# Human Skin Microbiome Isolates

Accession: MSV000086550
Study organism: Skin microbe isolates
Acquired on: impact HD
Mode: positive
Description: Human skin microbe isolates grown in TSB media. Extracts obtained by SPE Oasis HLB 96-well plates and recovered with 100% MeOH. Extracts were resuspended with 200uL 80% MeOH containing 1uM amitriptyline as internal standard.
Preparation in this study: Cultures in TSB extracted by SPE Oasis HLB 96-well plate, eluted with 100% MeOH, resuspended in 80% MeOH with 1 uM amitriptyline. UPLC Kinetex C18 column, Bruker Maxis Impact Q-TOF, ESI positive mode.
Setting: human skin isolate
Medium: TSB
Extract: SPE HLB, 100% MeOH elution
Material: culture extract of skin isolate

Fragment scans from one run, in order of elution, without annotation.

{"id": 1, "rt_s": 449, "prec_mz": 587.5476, "msms": [[587.546,100],[558.018,6],[80.915,4],[455.986,3],[437.180,2],[283.252,2]]}

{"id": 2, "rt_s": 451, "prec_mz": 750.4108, "msms": [[709.384,100],[711.382,75],[710.386,46],[712.387,22],[693.344,4],[194.983,3],[198.954,3],[713.395,3],[695.342,3],[750.401,2]]}

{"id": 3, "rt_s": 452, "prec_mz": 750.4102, "msms": [[709.383,100],[710.387,55],[711.382,49],[712.383,19],[194.983,4],[713.386,3]]}

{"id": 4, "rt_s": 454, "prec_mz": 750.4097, "msms": [[709.383,100],[711.380,56],[710.386,54],[712.385,25],[713.389,4],[194.983,4],[693.360,3],[198.955,3]]}

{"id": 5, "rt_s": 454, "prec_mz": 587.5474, "msms": [[587.545,100],[437.182,8],[558.016,7],[586.038,4],[585.457,4],[475.996,3],[584.224,3]]}

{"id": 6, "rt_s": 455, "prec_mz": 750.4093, "msms": [[709.383,100],[711.382,53],[710.386,49],[712.384,23],[713.390,4],[693.354,4],[198.954,2]]}

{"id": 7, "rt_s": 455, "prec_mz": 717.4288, "msms": [[497.276,100],[498.279,32],[717.425,19],[194.984,11],[441.214,9],[151.090,6],[442.210,5],[499.283,4],[243.122,3],[193.140,3],[714.661,3],[661.378,2],[523.471,2]]}

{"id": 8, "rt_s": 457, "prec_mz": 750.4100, "msms": [[709.382,100],[711.382,58],[710.384,52],[712.384,19],[713.392,3],[694.351,2],[693.352,2]]}

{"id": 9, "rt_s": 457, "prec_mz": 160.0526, "msms": [[130.039,100],[160.052,42],[115.025,27],[132.055,26],[117.031,25],[143.050,25],[131.043,11],[118.036,10],[142.040,9],[144.046,8],[133.055,6],[158.037,6]]}

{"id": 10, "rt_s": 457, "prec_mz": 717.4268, "msms": [[497.276,100],[498.279,31],[717.427,17],[194.982,15],[441.215,8],[499.287,6],[193.139,4],[151.089,3],[229.137,3],[355.059,3],[442.220,3],[158.940,2],[194.151,2],[714.472,2],[308.124,2],[381.287,2],[124.056,2],[496.274,2]]}

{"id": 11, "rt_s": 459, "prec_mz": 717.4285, "msms": [[497.274,100],[498.276,20],[717.426,19],[194.984,14],[441.217,13],[151.087,6],[193.144,4],[359.026,4],[499.277,4],[190.882,4],[437.186,3],[442.214,3],[523.466,3]]}

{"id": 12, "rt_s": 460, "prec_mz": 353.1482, "msms": [[353.149,100],[351.201,21],[293.123,17]]}

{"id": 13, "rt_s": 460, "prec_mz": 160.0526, "msms": [[130.039,100],[132.055,45],[160.052,31],[115.025,25],[143.048,17],[120.029,13],[117.029,11],[158.036,6],[131.043,6],[89.007,5]]}

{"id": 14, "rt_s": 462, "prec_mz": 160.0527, "msms": [[130.039,100],[160.053,36],[115.026,24],[142.040,22],[132.055,18],[117.028,16],[131.042,13],[143.047,13],[144.029,8],[144.053,5]]}

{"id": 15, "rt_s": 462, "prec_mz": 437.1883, "msms": [[437.189,100],[229.138,21],[326.198,13],[123.014,11],[303.106,11],[435.261,10],[435.220,7],[132.961,7],[230.230,5]]}

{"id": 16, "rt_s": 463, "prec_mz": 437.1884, "msms": [[437.187,100],[229.137,12],[183.127,8],[435.269,7],[326.199,6],[267.097,5],[70.029,4],[303.102,4],[377.216,3],[435.228,3]]}

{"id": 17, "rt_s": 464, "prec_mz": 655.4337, "msms": [[655.435,100],[460.292,92],[445.268,34],[461.294,23],[360.181,8],[446.275,7],[462.297,6],[283.254,5],[478.298,5],[443.295,4],[311.278,3],[263.126,3],[269.229,3],[361.187,2],[297.266,2],[158.942,2],[595.305,2]]}

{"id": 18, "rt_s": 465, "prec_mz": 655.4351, "msms": [[655.433,100],[460.290,89],[461.294,33],[445.268,29],[446.270,7],[417.236,5],[462.294,5],[255.121,5],[283.251,3],[311.280,3],[360.182,3],[443.291,3],[478.304,2],[297.272,2],[444.281,2],[361.186,2]]}

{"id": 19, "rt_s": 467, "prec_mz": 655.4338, "msms": [[655.436,100],[460.290,92],[445.266,32],[461.296,23],[446.269,10],[462.298,5],[283.249,5],[360.180,4],[297.267,4],[417.243,3],[418.248,3],[443.284,3],[136.052,3],[311.284,3],[284.802,2],[263.119,2],[226.943,2]]}

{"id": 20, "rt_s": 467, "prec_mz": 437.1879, "msms": [[437.188,100],[229.137,17],[183.127,9],[326.199,8],[211.123,6],[230.140,4],[267.100,4],[377.212,4],[134.977,4],[435.197,4]]}

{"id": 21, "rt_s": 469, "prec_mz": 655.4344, "msms": [[460.291,100],[655.433,97],[445.265,41],[461.292,31],[446.269,8],[462.302,7],[360.177,4],[311.279,3],[478.302,3],[447.275,3],[255.121,3],[158.940,3],[418.241,3],[417.236,2]]}

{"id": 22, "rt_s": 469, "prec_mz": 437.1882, "msms": [[437.187,100],[229.138,16],[435.226,10],[326.194,10],[267.099,7],[211.132,6],[434.259,5]]}

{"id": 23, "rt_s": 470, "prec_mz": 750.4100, "msms": [[709.382,100],[711.382,52],[710.386,50],[712.384,20],[713.387,4],[693.349,2]]}

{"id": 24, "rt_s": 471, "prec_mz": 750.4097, "msms": [[709.383,100],[711.383,50],[710.386,50],[712.385,20],[713.389,3],[693.353,2]]}

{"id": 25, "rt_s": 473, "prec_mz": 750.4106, "msms": [[709.382,100],[711.382,53],[710.386,47],[712.385,20],[713.388,3],[693.352,2]]}

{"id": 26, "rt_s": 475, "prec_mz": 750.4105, "msms": [[709.382,100],[711.382,54],[710.385,49],[712.385,20],[713.388,4],[693.353,2]]}

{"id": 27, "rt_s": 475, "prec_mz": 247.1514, "msms": [[124.060,100],[148.063,24],[165.090,12],[107.030,7],[125.062,7],[83.028,5],[120.052,4],[149.065,4]]}

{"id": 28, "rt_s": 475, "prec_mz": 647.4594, "msms": [[647.460,100],[347.168,17],[441.286,15],[291.102,9],[147.092,9],[608.420,4],[403.233,3],[348.171,3],[442.285,3],[591.399,3],[385.220,3],[189.145,2],[148.096,2],[235.036,2],[292.101,1],[161.109,1],[423.206,1],[593.405,1],[386.226,1],[592.396,1],[535.323,1]]}

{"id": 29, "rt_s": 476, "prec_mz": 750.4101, "msms": [[709.382,100],[711.382,56],[710.386,44],[712.386,21],[713.387,4],[693.350,2]]}

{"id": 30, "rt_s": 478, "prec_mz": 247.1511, "msms": [[124.060,100],[148.063,25],[107.031,11],[165.090,10],[125.063,9],[83.027,7],[154.048,5],[189.090,3],[120.054,3]]}

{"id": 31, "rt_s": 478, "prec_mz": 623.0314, "msms": [[540.003,100],[623.031,89],[477.984,38],[558.016,30],[393.963,25],[475.989,21],[413.969,15],[455.984,14],[415.965,13],[331.945,12],[541.008,11],[351.952,9],[457.979,8],[353.944,6],[478.985,5],[289.930,5],[329.948,5],[373.955,5],[559.011,5],[269.924,4],[333.940,4],[395.959,4]]}

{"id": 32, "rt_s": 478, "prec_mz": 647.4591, "msms": [[647.458,100],[441.287,21],[347.168,17],[291.104,9],[442.290,6],[147.092,6],[348.169,5],[385.221,4],[591.395,3],[403.234,3],[592.403,2],[189.139,2],[123.016,2],[608.426,2],[226.939,1],[443.293,1],[404.242,1],[329.154,1],[447.282,1],[459.295,1],[216.904,1]]}

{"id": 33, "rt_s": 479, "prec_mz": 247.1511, "msms": [[124.060,100],[148.063,28],[165.091,14],[107.031,9],[189.094,4],[98.030,4],[125.066,4],[120.054,4],[80.916,2],[83.026,2]]}

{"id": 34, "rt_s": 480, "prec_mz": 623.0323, "msms": [[540.004,100],[623.032,88],[477.986,36],[558.015,30],[455.982,22],[393.963,21],[475.990,20],[415.966,13],[331.943,12],[541.007,11],[413.970,10],[289.931,8],[351.950,6],[457.982,6],[395.960,6],[290.914,5],[411.977,4],[291.928,4],[329.947,4],[353.943,4],[478.984,4],[274.918,4]]}

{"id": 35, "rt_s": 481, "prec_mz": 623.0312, "msms": [[540.004,100],[623.031,94],[477.983,34],[558.015,28],[475.992,26],[393.963,24],[455.983,18],[413.970,16],[415.967,15],[331.945,10],[351.950,8],[289.931,8],[457.976,7],[541.007,6],[287.934,6],[333.942,5],[353.946,5],[329.949,5],[125.966,5],[290.913,4],[204.954,4],[395.962,4]]}

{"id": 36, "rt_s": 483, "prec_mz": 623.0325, "msms": [[540.004,100],[623.032,100],[477.985,44],[558.014,38],[393.964,24],[455.983,23],[475.989,23],[413.972,18],[415.969,14],[331.943,13],[541.002,10],[351.949,8],[373.955,6],[353.946,6],[457.981,5],[289.931,5],[290.917,5],[333.939,5],[395.958,4],[349.954,4],[125.963,4],[391.966,4]]}

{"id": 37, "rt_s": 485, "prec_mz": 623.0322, "msms": [[540.003,100],[623.033,90],[477.984,31],[558.015,29],[475.991,22],[393.964,19],[455.986,14],[415.964,10],[541.004,10],[413.971,10],[331.942,9],[457.978,7],[289.931,6],[351.948,6],[373.955,5],[395.963,4],[353.948,4],[333.944,4],[478.983,4]]}

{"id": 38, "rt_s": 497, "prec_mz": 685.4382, "msms": [[685.437,100],[311.283,1]]}

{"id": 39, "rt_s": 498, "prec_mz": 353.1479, "msms": [[353.147,100],[351.206,40],[351.164,8],[293.125,7],[237.087,6]]}

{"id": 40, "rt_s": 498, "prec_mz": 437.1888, "msms": [[437.189,100],[229.137,13],[326.196,13],[90.946,6],[158.942,6],[435.252,6],[303.105,5],[70.029,5],[211.127,4]]}

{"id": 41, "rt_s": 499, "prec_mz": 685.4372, "msms": [[685.438,100],[685.598,1]]}

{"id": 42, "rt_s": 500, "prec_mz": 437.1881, "msms": [[437.187,100],[229.138,15],[326.199,10],[183.128,8],[435.197,6],[226.935,6],[303.103,6],[184.867,6],[209.060,5],[435.271,5]]}

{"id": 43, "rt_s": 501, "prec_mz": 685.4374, "msms": [[685.437,100]]}

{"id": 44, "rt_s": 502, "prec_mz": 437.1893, "msms": [[437.190,100],[229.139,14],[435.212,7],[90.944,4],[435.268,4]]}

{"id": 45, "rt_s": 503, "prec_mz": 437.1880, "msms": [[437.187,100],[303.107,13],[229.136,10],[184.866,7],[326.204,5],[70.030,5],[183.128,5]]}

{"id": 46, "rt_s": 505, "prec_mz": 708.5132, "msms": [[607.389,100],[551.327,99],[495.262,91],[608.394,56],[663.455,55],[664.462,39],[496.265,34],[552.330,25],[439.200,22],[609.400,10],[665.456,9],[437.188,8],[663.385,7],[553.337,7],[497.262,7],[706.487,6],[311.287,6],[140.046,5],[440.195,5],[158.939,4],[226.933,4]]}

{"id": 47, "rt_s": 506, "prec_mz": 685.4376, "msms": [[685.436,100]]}

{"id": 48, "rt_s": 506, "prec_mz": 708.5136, "msms": [[551.326,100],[607.388,77],[495.262,69],[663.455,48],[608.395,32],[496.266,31],[664.457,29],[552.331,21],[439.200,12],[226.935,12],[609.400,7],[665.462,6],[437.183,6],[497.268,5],[553.332,4],[383.132,4],[706.346,4],[207.934,3]]}

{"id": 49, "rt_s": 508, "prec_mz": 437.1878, "msms": [[437.188,100],[326.201,14],[229.139,13],[158.941,8],[435.229,8],[223.074,5],[134.976,4],[267.093,4],[193.021,4]]}

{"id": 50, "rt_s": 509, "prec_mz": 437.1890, "msms": [[437.189,100],[326.198,18],[229.138,14],[435.265,7],[90.944,6],[207.090,6],[80.915,5]]}

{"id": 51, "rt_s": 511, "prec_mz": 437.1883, "msms": [[437.189,100],[229.135,14],[326.198,10],[183.131,6],[158.939,5],[162.976,5],[303.108,5],[435.191,5],[90.946,4]]}

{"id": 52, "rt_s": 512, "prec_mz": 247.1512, "msms": [[124.060,100],[148.063,23],[107.033,11],[125.063,10],[165.090,7]]}

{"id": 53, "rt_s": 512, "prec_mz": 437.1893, "msms": [[437.189,100],[229.140,8],[183.128,7],[90.945,6],[326.195,6],[435.266,5],[303.106,5],[184.864,4]]}

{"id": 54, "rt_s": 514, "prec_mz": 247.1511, "msms": [[124.059,100],[148.063,21],[125.062,11],[107.031,10],[165.092,9],[83.027,4],[149.068,3]]}

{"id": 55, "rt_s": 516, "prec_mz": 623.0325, "msms": [[540.003,100],[623.032,81],[558.017,34],[477.984,30],[393.963,19],[455.983,18],[475.989,15],[413.970,15],[415.966,14],[331.945,12],[541.007,8],[351.953,7],[226.935,7],[125.964,7],[373.959,6],[290.916,6],[353.946,6],[352.935,5],[269.921,5],[287.934,4],[457.974,4],[476.995,4]]}

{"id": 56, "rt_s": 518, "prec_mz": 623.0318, "msms": [[540.006,100],[623.033,69],[477.984,26],[475.990,25],[558.015,24],[393.967,15],[455.978,14],[415.964,12],[331.943,11],[457.977,8],[413.971,8],[541.012,7],[351.952,7],[226.933,7],[478.984,6],[158.942,6],[353.950,6],[248.967,5],[90.944,5],[290.917,5],[269.922,4],[309.943,4]]}

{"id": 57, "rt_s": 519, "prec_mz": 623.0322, "msms": [[540.004,100],[623.031,88],[477.983,34],[393.962,27],[455.982,24],[558.015,23],[475.989,17],[413.971,17],[415.966,12],[541.010,12],[351.953,9],[331.944,7],[274.918,6],[226.936,5],[289.927,5],[457.979,5],[373.955,5],[269.924,4]]}

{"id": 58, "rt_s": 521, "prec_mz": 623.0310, "msms": [[623.030,100],[540.003,92],[477.986,26],[558.018,24],[393.967,18],[475.989,16],[413.969,14],[455.984,13],[415.968,11],[331.946,9],[541.008,9],[158.942,8],[287.935,7],[291.927,6],[226.933,6],[351.955,6],[353.951,6],[478.974,6],[309.938,5],[333.940,5],[352.934,5],[289.934,5]]}

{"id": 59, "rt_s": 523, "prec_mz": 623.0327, "msms": [[623.031,100],[540.004,86],[477.984,36],[558.014,26],[475.987,21],[455.985,16],[415.965,15],[393.966,13],[331.942,10],[413.976,9],[351.950,8],[541.006,8],[226.932,7],[289.931,6],[125.965,6],[353.947,5],[457.978,5],[373.958,5],[90.945,5],[167.982,5],[411.978,5],[349.952,4]]}

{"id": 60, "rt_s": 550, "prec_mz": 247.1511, "msms": [[124.060,100],[148.062,24],[165.090,11],[107.031,10],[125.064,9],[83.028,4],[149.065,2]]}

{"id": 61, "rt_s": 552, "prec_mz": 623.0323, "msms": [[540.004,100],[623.031,93],[477.984,39],[558.018,29],[475.989,24],[393.964,21],[455.983,17],[413.969,12],[541.008,11],[415.964,10],[331.946,8],[289.933,7],[351.952,7],[329.949,5],[395.958,4],[353.949,4],[478.981,4],[311.934,4],[333.941,4]]}

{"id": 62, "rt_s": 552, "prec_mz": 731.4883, "msms": [[194.983,100],[226.934,21],[537.485,19],[158.943,14],[731.478,9],[559.475,7],[538.494,7],[252.859,5],[475.246,5],[320.856,5],[216.901,3],[90.944,3],[200.932,3],[218.900,3]]}

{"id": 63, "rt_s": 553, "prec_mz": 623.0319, "msms": [[540.005,100],[623.034,90],[477.985,40],[393.964,25],[558.018,23],[475.989,22],[455.984,15],[415.967,15],[413.969,11],[541.013,9],[351.953,8],[331.943,8],[290.913,6],[289.931,6],[333.942,5],[269.921,5],[226.934,5],[373.957,5],[457.979,5],[391.966,4],[353.945,4],[395.959,4]]}
